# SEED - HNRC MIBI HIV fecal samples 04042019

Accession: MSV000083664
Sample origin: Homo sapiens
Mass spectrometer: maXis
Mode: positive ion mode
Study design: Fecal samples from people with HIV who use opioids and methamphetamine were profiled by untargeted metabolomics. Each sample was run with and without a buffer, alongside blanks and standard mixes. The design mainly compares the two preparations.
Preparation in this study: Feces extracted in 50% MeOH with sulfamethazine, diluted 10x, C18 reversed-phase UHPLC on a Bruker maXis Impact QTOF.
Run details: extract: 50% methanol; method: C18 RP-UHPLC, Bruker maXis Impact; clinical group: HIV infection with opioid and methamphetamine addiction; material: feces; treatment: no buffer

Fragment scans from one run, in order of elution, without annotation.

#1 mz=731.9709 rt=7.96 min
128.947 531
133.083 999

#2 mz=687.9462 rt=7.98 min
128.950 992
177.109 999

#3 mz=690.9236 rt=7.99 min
128.950 43
177.112 38
690.926 999

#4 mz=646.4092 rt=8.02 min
133.086 33
646.405 999

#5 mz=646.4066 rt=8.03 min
133.087 44
233.195 32
644.023 31
646.404 999

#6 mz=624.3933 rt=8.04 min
393.975 21
455.991 21
475.997 23
477.994 39
540.013 116
558.022 31
622.035 999
624.392 63

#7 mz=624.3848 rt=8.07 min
393.969 26
455.985 21
475.991 24
477.988 54
540.005 125
558.016 37
622.028 999
624.386 23

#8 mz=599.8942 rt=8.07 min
128.955 459
133.084 999
177.109 591

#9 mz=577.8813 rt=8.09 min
89.056 490
128.955 607
213.086 406
277.216 999

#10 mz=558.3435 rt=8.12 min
128.951 67
558.345 999

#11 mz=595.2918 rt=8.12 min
128.954 30
462.238 19
463.239 19
507.240 24
533.265 26
534.258 21
535.269 151
536.276 73
537.279 32
558.845 19
566.258 21
593.278 175
595.291 999

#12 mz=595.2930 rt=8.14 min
128.951 86
463.245 52
507.235 87
535.268 152
593.276 137
595.294 999

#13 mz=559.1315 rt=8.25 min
223.062 129
224.065 53
225.042 81
227.042 36
281.053 46
283.042 42
285.004 42
287.007 47
300.060 34
301.057 38
302.060 44
356.068 41
357.065 109
559.131 999

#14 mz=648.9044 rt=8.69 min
128.953 198
254.208 89
646.401 302
646.905 214
648.913 999

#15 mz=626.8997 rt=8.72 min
184.889 50
216.920 43
223.056 42
254.207 65
480.001 44
525.321 59
542.015 64
623.043 51
624.034 507
624.376 99
624.896 70
625.046 57
625.391 787
626.898 999

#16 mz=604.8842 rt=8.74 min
242.846 34
298.235 47
346.784 40
502.806 113
503.311 40
602.365 90
602.872 108
603.366 32
604.883 999

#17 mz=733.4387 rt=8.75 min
233.188 55
242.847 40
264.933 36
277.210 31
333.193 36
451.229 37
733.444 999

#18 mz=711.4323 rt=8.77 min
113.058 31
165.089 29
233.189 96
333.190 33
355.205 27
708.457 28
709.478 37
711.428 999

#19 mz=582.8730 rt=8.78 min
184.894 26
185.887 30
254.210 64
480.802 93
481.300 105
558.019 31
580.365 86
580.864 75
581.366 467
582.871 999

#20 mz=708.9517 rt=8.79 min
184.886 573
333.195 852
346.788 887
706.391 845
707.396 656
708.952 999

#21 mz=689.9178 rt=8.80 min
121.062 15
133.082 15
147.079 25
166.095 13
233.189 52
277.217 26
311.184 27
329.240 18
333.191 18
355.207 29
407.201 15
633.142 31
686.948 29
689.917 999

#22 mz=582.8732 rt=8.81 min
558.013 48
581.366 999
582.871 394

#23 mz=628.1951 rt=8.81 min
207.032 148
223.062 551
225.043 180
266.998 247
281.049 314
285.007 343
299.061 435
341.017 146
355.068 999
356.069 361
357.068 187
359.027 195
371.099 264
625.394 217

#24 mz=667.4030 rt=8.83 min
121.064 12
147.080 15
165.087 12
233.189 39
277.216 19
284.810 11
355.207 21
363.179 10
377.221 10
407.205 14
451.235 17
611.832 12
664.935 18
667.402 999

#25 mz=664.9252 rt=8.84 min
80.946 479
147.080 479
165.089 508
233.186 999
277.215 625
284.811 532
311.180 479
355.205 596
407.207 625

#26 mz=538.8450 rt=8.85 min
128.950 77
184.887 176
282.278 152
283.282 53
355.070 75
537.260 82
537.336 999
538.842 715

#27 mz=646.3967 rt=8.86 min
233.190 70
242.846 33
277.214 59
333.198 47
646.394 999

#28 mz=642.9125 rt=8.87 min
121.059 300
184.887 297
233.188 999
333.197 285
355.202 263
407.195 360
640.398 272

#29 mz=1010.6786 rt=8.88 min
254.210 48
255.209 31
989.692 21
990.701 13
1010.678 999

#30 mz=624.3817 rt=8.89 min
393.971 26
475.997 24
477.988 39
540.005 120
558.014 35
622.029 999
624.380 44
